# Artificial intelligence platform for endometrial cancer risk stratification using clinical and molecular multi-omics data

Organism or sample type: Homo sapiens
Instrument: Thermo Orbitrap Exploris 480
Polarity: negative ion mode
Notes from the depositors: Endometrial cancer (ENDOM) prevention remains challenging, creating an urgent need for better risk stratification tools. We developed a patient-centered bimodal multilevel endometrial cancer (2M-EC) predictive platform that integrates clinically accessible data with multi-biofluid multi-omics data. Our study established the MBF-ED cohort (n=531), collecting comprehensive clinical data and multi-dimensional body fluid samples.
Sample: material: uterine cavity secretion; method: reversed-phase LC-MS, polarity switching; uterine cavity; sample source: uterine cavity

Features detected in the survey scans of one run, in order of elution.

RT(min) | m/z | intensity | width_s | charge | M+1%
8.89 | 620.258 | 3.9e5 | 4 | - | -
8.89 | 605.442 | 3.8e5 | 12 | - | -
8.90 | 437.327 | 3.2e6 | 5 | 1 | 25
8.90 | 116.921 | 2.6e6 | 11 | - | -
8.90 | 744.545 | 2.3e6 | 25 | - | -
8.90 | 441.358 | 2.2e6 | 3 | - | -
8.90 | 529.304 | 1.4e6 | 4 | - | -
8.90 | 465.319 | 7.6e5 | 4 | - | -
8.90 | 293.212 | 6.3e5 | 11 | - | -
8.90 | 423.311 | 4.1e5 | 9 | - | -
8.91 | 485.278 | 2.5e6 | 4 | 1 | 35
8.91 | 255.197 | 8.0e5 | 6 | - | -
8.91 | 325.274 | 6.9e5 | 9 | - | -
8.91 | 834.529 | 5.4e5 | 3 | - | -
8.92 | 489.358 | 3.4e6 | 9 | 1 | 31
8.92 | 675.186 | 1.1e6 | 12 | - | -
8.92 | 311.205 | 9.5e5 | 4 | - | -
8.92 | 289.217 | 7.4e5 | 3 | - | -
8.92 | 379.285 | 6.5e5 | 13 | - | -
8.92 | 462.331 | 4.1e5 | 6 | - | -
8.93 | 570.283 | 2.7e6 | 4 | 1 | 35
8.93 | 581.426 | 1.6e6 | 3 | - | -
8.93 | 645.304 | 1.4e6 | 4 | 1 | 38
8.93 | 481.256 | 5.4e5 | 5 | - | -
8.93 | 225.070 | 4.4e5 | 7 | - | -
8.93 | 917.537 | 4.4e5 | 5 | - | -
8.93 | 315.234 | 4.4e5 | 3 | - | -
8.94 | 409.236 | 2.2e6 | 4 | - | -
8.94 | 299.259 | 1.3e6 | 4 | - | -
8.94 | 318.211 | 1.3e6 | 4 | - | -
8.94 | 515.374 | 1.1e6 | 4 | - | -
8.94 | 821.557 | 1.1e6 | 15 | - | -
8.94 | 224.563 | 8.8e5 | 15 | - | -
8.94 | 291.200 | 7.9e5 | 7 | - | -
8.94 | 255.212 | 5.8e5 | 3 | - | -
8.94 | 345.221 | 5.7e5 | 3 | - | -
8.94 | 87.009 | 5.0e5 | 30 | - | -
8.94 | 807.494 | 4.2e5 | 6 | - | -
8.94 | 117.056 | 4.1e5 | 29 | - | -
8.94 | 586.166 | 3.9e5 | 10 | - | -
8.96 | 488.314 | 2.9e6 | 3 | 1 | 31
8.96 | 265.217 | 2.9e6 | 4 | 1 | 24
8.96 | 535.400 | 2.0e6 | 9 | 1 | 56
8.96 | 412.210 | 1.9e6 | 3 | - | -
8.96 | 229.196 | 1.3e6 | 3 | - | -
8.96 | 347.295 | 1.1e6 | 9 | - | -
8.96 | 481.236 | 1.0e6 | 4 | - | -
8.96 | 403.264 | 9.8e5 | 5 | - | -
8.96 | 1110.810 | 7.4e5 | 3 | - | -
8.96 | 553.410 | 6.4e5 | 13 | - | -
8.96 | 618.960 | 6.2e5 | 3 | - | -
8.96 | 795.529 | 5.7e5 | 21 | - | -
8.96 | 411.311 | 5.5e5 | 8 | - | -
8.96 | 249.186 | 5.2e5 | 3 | - | -
8.96 | 445.369 | 5.1e5 | 13 | - | -
8.96 | 742.495 | 4.8e5 | 3 | - | -
8.96 | 916.536 | 4.4e5 | 21 | - | -
8.97 | 313.238 | 2.6e6 | 4 | 1 | 25
8.97 | 431.316 | 2.2e6 | 6 | 1 | 26
8.97 | 636.387 | 1.8e6 | 3 | - | -
8.97 | 451.343 | 1.8e6 | 13 | 1 | 35
8.97 | 667.463 | 1.1e6 | 4 | - | -
8.97 | 433.236 | 1.0e6 | 4 | - | -
8.97 | 135.895 | 9.9e5 | 17 | - | -
8.97 | 225.025 | 9.4e5 | 3 | - | -
8.97 | 224.027 | 9.2e5 | 3 | - | -
8.97 | 80.280 | 7.6e5 | 11 | - | -
8.97 | 165.041 | 6.9e5 | 3 | - | -
8.97 | 510.388 | 5.9e5 | 5 | - | -
8.97 | 631.163 | 5.7e5 | 13 | - | -
8.97 | 632.171 | 5.5e5 | 14 | - | -
8.97 | 203.878 | 4.9e5 | 15 | - | -
8.97 | 162.914 | 4.7e5 | 8 | - | -
8.97 | 242.221 | 4.3e5 | 7 | - | -
8.97 | 844.552 | 4.0e5 | 23 | - | -
8.97 | 137.892 | 3.9e5 | 12 | - | -
8.97 | 117.936 | 3.8e5 | 17 | - | -
8.98 | 531.272 | 4.1e6 | 5 | 1 | 38
8.98 | 528.273 | 4.0e6 | 5 | 1 | 28
8.98 | 850.596 | 3.5e6 | 3 | 1 | 59
8.98 | 239.060 | 3.4e6 | 3 | - | -
8.98 | 410.237 | 2.1e6 | 5 | 1 | 30
8.98 | 806.497 | 6.5e5 | 12 | - | -
8.98 | 100.926 | 5.2e5 | 13 | - | -
8.98 | 495.252 | 4.9e5 | 3 | - | -
8.98 | 571.175 | 4.3e5 | 15 | - | -
8.99 | 307.122 | 4.1e6 | 4 | 1 | 23
8.99 | 393.301 | 1.9e6 | 7 | 1 | 39
8.99 | 323.259 | 1.2e6 | 3 | - | -
8.99 | 653.301 | 8.2e5 | 4 | - | -
8.99 | 355.285 | 7.3e5 | 5 | - | -
8.99 | 84.028 | 4.8e5 | 22 | - | -
9.00 | 558.333 | 2.7e6 | 5 | 1 | 40
9.00 | 1105.738 | 1.1e6 | 3 | - | -
9.00 | 623.436 | 1.0e6 | 3 | - | -
9.00 | 463.224 | 8.4e5 | 4 | - | -
9.00 | 682.338 | 7.1e5 | 3 | - | -
9.00 | 523.304 | 7.0e5 | 3 | - | -
9.00 | 201.941 | 6.3e5 | 15 | - | -
9.00 | 238.579 | 4.7e5 | 19 | - | -
9.00 | 200.940 | 4.5e5 | 25 | - | -
9.00 | 393.195 | 4.4e5 | 3 | - | -
9.00 | 80.391 | 3.8e5 | 9 | - | -
9.01 | 984.762 | 3.2e6 | 3 | 1 | 67
9.01 | 337.132 | 8.8e5 | 3 | - | -
9.01 | 337.215 | 8.3e5 | 3 | - | -
9.01 | 467.214 | 7.7e5 | 3 | - | -
9.01 | 384.275 | 5.9e5 | 3 | - | -
9.01 | 175.889 | 5.3e5 | 14 | - | -
9.02 | 443.316 | 3.1e6 | 10 | - | -
9.02 | 674.183 | 2.6e6 | 15 | - | -
9.02 | 309.204 | 1.7e6 | 3 | - | -
9.02 | 467.374 | 1.5e6 | 4 | - | -
9.02 | 608.393 | 1.4e6 | 3 | - | -
9.02 | 280.236 | 1.0e6 | 3 | - | -
9.02 | 491.317 | 7.9e5 | 4 | - | -
9.02 | 885.539 | 5.2e5 | 5 | - | -
9.02 | 725.522 | 5.1e5 | 11 | - | -
9.02 | 118.927 | 4.7e5 | 9 | - | -
9.02 | 772.520 | 4.5e5 | 20 | - | -
9.02 | 533.285 | 4.1e5 | 3 | - | -
9.03 | 386.237 | 3.5e6 | 4 | - | -
9.03 | 363.185 | 2.3e6 | 3 | - | -
9.03 | 485.384 | 1.4e6 | 3 | - | -
9.03 | 570.172 | 9.8e5 | 18 | - | -
9.03 | 630.156 | 5.8e5 | 3 | - | -
9.04 | 504.273 | 1.4e6 | 5 | - | -
9.05 | 385.235 | 2.5e6 | 5 | - | -
9.05 | 342.265 | 2.4e6 | 4 | - | -
9.05 | 388.210 | 2.4e6 | 4 | - | -
9.05 | 493.389 | 1.1e6 | 13 | - | -
9.05 | 469.353 | 1.1e6 | 5 | - | -
9.05 | 204.879 | 7.2e5 | 20 | - | -
9.07 | 607.473 | 3.9e6 | 3 | - | -
9.07 | 629.454 | 3.6e6 | 3 | 1 | 48
9.07 | 285.222 | 2.9e6 | 4 | - | -
9.07 | 457.236 | 2.4e6 | 4 | - | -
9.07 | 1086.806 | 2.2e6 | 5 | 1 | 60
9.07 | 101.061 | 2.0e6 | 66 | - | -
9.07 | 580.234 | 2.0e6 | 3 | - | -
9.07 | 231.212 | 2.0e6 | 3 | - | -
9.07 | 471.251 | 1.8e6 | 5 | - | -
9.07 | 75.808 | 1.5e6 | 3 | - | -
9.07 | 1078.780 | 1.4e6 | 4 | - | -
9.07 | 209.095 | 1.2e6 | 5 | - | -
9.07 | 444.320 | 1.2e6 | 7 | - | -
9.07 | 1068.796 | 1.1e6 | 3 | - | -
9.08 | 299.259 | 1.6e6 | 5 | - | -
9.08 | 466.361 | 1.3e6 | 6 | - | -
9.08 | 266.017 | 8.9e5 | 6 | - | -
9.08 | 405.301 | 8.5e5 | 17 | - | -
9.08 | 194.883 | 7.0e5 | 15 | - | -
9.09 | 519.405 | 3.6e6 | 19 | 1 | 34
9.09 | 333.228 | 3.0e6 | 3 | - | -
9.09 | 298.247 | 1.6e6 | 6 | - | -
9.09 | 459.251 | 1.6e6 | 3 | - | -
9.10 | 506.325 | 4.4e6 | 3 | 1 | 34
9.10 | 117.929 | 2.1e6 | 16 | - | -
9.10 | 353.342 | 2.0e6 | 9 | - | -
9.10 | 570.284 | 1.4e6 | 5 | - | -
9.10 | 171.139 | 1.0e6 | 3 | - | -
9.11 | 419.316 | 3.9e6 | 9 | 1 | 34
9.11 | 824.580 | 3.1e6 | 5 | - | -
9.11 | 489.358 | 2.5e6 | 5 | - | -
9.11 | 389.290 | 1.4e6 | 3 | - | -
9.11 | 457.353 | 1.4e6 | 3 | - | -
9.11 | 312.254 | 1.1e6 | 3 | - | -
9.11 | 790.558 | 1.0e6 | 3 | - | -
9.11 | 135.895 | 8.5e5 | 3 | - | -
9.12 | 868.606 | 1.8e6 | 15 | - | -
9.12 | 675.185 | 1.3e6 | 9 | - | -
9.12 | 1010.777 | 1.1e6 | 11 | - | -
9.13 | 439.343 | 3.4e6 | 7 | 1 | 25
9.13 | 328.232 | 2.2e6 | 5 | - | -
9.13 | 399.326 | 1.9e6 | 4 | - | -
9.13 | 433.236 | 1.7e6 | 5 | - | -
9.13 | 507.368 | 1.2e6 | 7 | - | -
9.13 | 265.155 | 5.0e5 | 6 | - | -
9.14 | 435.311 | 1.0e6 | 5 | - | -
9.14 | 221.154 | 1.0e6 | 6 | - | -
9.14 | 417.300 | 8.2e5 | 5 | - | -
9.14 | 536.403 | 7.7e5 | 7 | - | -
9.15 | 827.555 | 2.0e6 | 9 | - | -
9.15 | 1044.799 | 1.9e6 | 4 | 1 | 75
9.15 | 207.878 | 1.0e6 | 8 | - | -
9.15 | 407.316 | 1.0e6 | 9 | - | -
9.15 | 224.563 | 9.5e5 | 12 | - | -
9.15 | 590.450 | 9.4e5 | 6 | - | -
9.15 | 792.528 | 9.3e5 | 7 | - | -
9.15 | 171.102 | 7.9e5 | 7 | - | -
9.15 | 117.925 | 7.4e5 | 5 | - | -
9.16 | 116.921 | 4.3e6 | 17 | - | -
9.16 | 369.300 | 3.7e6 | 3 | - | -
9.16 | 557.288 | 2.7e6 | 5 | 1 | 46
9.16 | 589.447 | 1.3e6 | 34 | - | -
9.16 | 885.539 | 1.2e6 | 20 | - | -
9.16 | 70.060 | 1.1e6 | 3 | - | -
9.16 | 832.512 | 8.6e5 | 26 | - | -
9.16 | 1112.826 | 8.3e5 | 6 | - | -
9.18 | 447.252 | 4.0e6 | 5 | - | -
